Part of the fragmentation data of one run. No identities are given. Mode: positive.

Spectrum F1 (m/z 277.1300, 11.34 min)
OTHER PEAKS, below 15%: 133.049, 105.019, 111.008
MAIN PEAKS, above 15% of base peak: 157.049, 129.018, 115.039

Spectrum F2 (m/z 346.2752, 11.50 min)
OTHER PEAKS, below 15%: 305.232, 287.222, 230.211, 242.229
MAIN PEAKS, above 15% of base peak: 75.027, 304.229, 286.219, 93.037, 117.073

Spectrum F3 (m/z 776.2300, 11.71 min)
OTHER PEAKS, below 15%: 286.008, 360.027, 227.021, 300.060
MAIN PEAKS, above 15% of base peak: 355.068, 73.047, 285.008, 299.061, 359.026, 223.063, 91.058, 268.977, 281.050, 149.044, 341.015, 225.042, 167.055, 356.068

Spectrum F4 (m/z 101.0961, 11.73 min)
OTHER PEAKS, below 15%: 64.900
MAIN PEAKS, above 15% of base peak: 59.061, 58.066, 74.097

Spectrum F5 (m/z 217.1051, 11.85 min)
OTHER PEAKS, below 15%: 155.070, 173.080, 69.070, 66.961, 54.013
MAIN PEAKS, above 15% of base peak: 217.104

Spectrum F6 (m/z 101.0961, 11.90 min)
MAIN PEAKS, above 15% of base peak: 59.061, 74.097, 58.066

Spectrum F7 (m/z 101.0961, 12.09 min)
MAIN PEAKS, above 15% of base peak: 59.061, 74.097, 58.066, 90.025

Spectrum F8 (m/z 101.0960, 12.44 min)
MAIN PEAKS, above 15% of base peak: 59.061, 58.066, 74.097, 59.074

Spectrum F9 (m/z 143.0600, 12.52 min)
OTHER PEAKS, below 15%: 75.026, 126.135, 63.949
MAIN PEAKS, above 15% of base peak: 143.063, 69.045

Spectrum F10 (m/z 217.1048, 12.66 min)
OTHER PEAKS, below 15%: 111.044, 113.936, 90.873
MAIN PEAKS, above 15% of base peak: 217.104, 155.070, 173.081

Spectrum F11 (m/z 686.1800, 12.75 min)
OTHER PEAKS, below 15%: 356.070, 359.027, 227.021, 300.063, 286.011, 149.023
MAIN PEAKS, above 15% of base peak: 355.068, 299.061, 285.009, 73.047, 223.063, 268.978, 281.050, 225.042, 91.058

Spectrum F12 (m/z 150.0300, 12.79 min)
OTHER PEAKS, below 15%: 74.069, 58.069
MAIN PEAKS, above 15% of base peak: 150.026, 73.065, 59.050

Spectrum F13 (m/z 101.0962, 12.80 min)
OTHER PEAKS, below 15%: 59.063
MAIN PEAKS, above 15% of base peak: 59.061, 58.066, 74.097

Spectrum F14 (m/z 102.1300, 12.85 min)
OTHER PEAKS, below 15%: 58.066, 92.038, 66.887
MAIN PEAKS, above 15% of base peak: 102.128, 74.097

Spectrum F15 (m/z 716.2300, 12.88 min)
OTHER PEAKS, below 15%: 356.071, 238.083, 227.022, 324.989, 225.043, 678.531
MAIN PEAKS, above 15% of base peak: 73.047, 237.079, 355.067, 359.026, 285.009, 299.060, 341.017, 91.058, 268.979, 281.051, 149.044, 223.063

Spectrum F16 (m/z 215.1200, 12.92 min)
MAIN PEAKS, above 15% of base peak: 77.083, 53.986, 57.022, 76.009

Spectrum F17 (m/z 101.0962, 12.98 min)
OTHER PEAKS, below 15%: 61.935
MAIN PEAKS, above 15% of base peak: 59.061, 58.066, 74.097

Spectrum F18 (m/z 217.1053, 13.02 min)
OTHER PEAKS, below 15%: 111.044, 197.191
MAIN PEAKS, above 15% of base peak: 217.104, 155.070, 173.081

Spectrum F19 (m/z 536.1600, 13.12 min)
OTHER PEAKS, below 15%: 415.036, 359.026, 239.094, 221.084, 282.051, 91.058, 223.064
MAIN PEAKS, above 15% of base peak: 299.061, 149.044, 281.050, 167.055, 344.974, 73.047, 300.062

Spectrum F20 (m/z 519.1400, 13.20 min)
OTHER PEAKS, below 15%: 300.061, 91.058, 239.095, 282.052, 223.064, 299.094, 225.043, 221.085, 363.105, 283.031, 359.027, 326.964
MAIN PEAKS, above 15% of base peak: 299.061, 149.044, 281.050, 73.047, 344.974, 167.055

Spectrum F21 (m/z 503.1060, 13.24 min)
OTHER PEAKS, below 15%: 239.094, 91.058, 415.040, 221.084, 326.960, 345.975, 107.984, 98.893, 72.105
MAIN PEAKS, above 15% of base peak: 299.061, 149.044, 344.974, 281.051, 167.055, 157.083, 73.047, 300.063, 359.027

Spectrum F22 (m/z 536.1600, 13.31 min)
OTHER PEAKS, below 15%: 300.061, 359.027, 415.036, 239.094, 221.084, 223.063, 91.058, 282.051, 225.042, 341.016, 345.975, 326.964
MAIN PEAKS, above 15% of base peak: 299.061, 149.044, 281.050, 344.974, 167.055, 73.047

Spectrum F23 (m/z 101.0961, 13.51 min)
OTHER PEAKS, below 15%: 58.066, 96.089, 74.097
MAIN PEAKS, above 15% of base peak: 59.061

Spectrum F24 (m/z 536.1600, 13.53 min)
OTHER PEAKS, below 15%: 300.062, 415.036, 359.027, 239.095, 223.064, 221.085, 91.058, 282.051, 225.043, 283.030, 326.966, 341.018
MAIN PEAKS, above 15% of base peak: 299.061, 149.045, 281.050, 167.055, 344.974, 73.047

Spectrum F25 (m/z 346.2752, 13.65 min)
OTHER PEAKS, below 15%: 305.231, 287.222, 242.229, 230.211, 76.026
MAIN PEAKS, above 15% of base peak: 75.027, 304.229, 286.219, 93.037, 117.073

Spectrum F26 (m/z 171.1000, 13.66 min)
OTHER PEAKS, below 15%: 89.071, 72.045, 75.898, 101.992
MAIN PEAKS, above 15% of base peak: 171.099

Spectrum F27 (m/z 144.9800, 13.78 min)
OTHER PEAKS, below 15%: 100.112, 131.962, 144.982
MAIN PEAKS, above 15% of base peak: 103.956, 121.966, 62.930

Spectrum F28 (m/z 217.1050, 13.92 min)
OTHER PEAKS, below 15%: 69.070, 111.044, 111.117, 83.050, 101.059, 89.060, 190.812, 55.055, 73.884
MAIN PEAKS, above 15% of base peak: 217.104, 155.070, 173.081

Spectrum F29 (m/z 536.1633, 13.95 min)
OTHER PEAKS, below 15%: 415.037, 359.027, 221.085, 239.095, 223.063, 91.058, 282.052, 345.977
MAIN PEAKS, above 15% of base peak: 299.061, 149.044, 281.050, 167.055, 73.047, 344.974, 300.060

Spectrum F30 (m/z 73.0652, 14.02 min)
MAIN PEAKS, above 15% of base peak: 73.065, 55.055, 71.435, 61.515

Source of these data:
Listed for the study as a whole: Bacteria, Fungi
Instrument: Q Exactive Plus
Setting: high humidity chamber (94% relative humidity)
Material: building material coupon swab
Data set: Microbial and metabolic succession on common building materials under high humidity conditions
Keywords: metabolomics, built environment
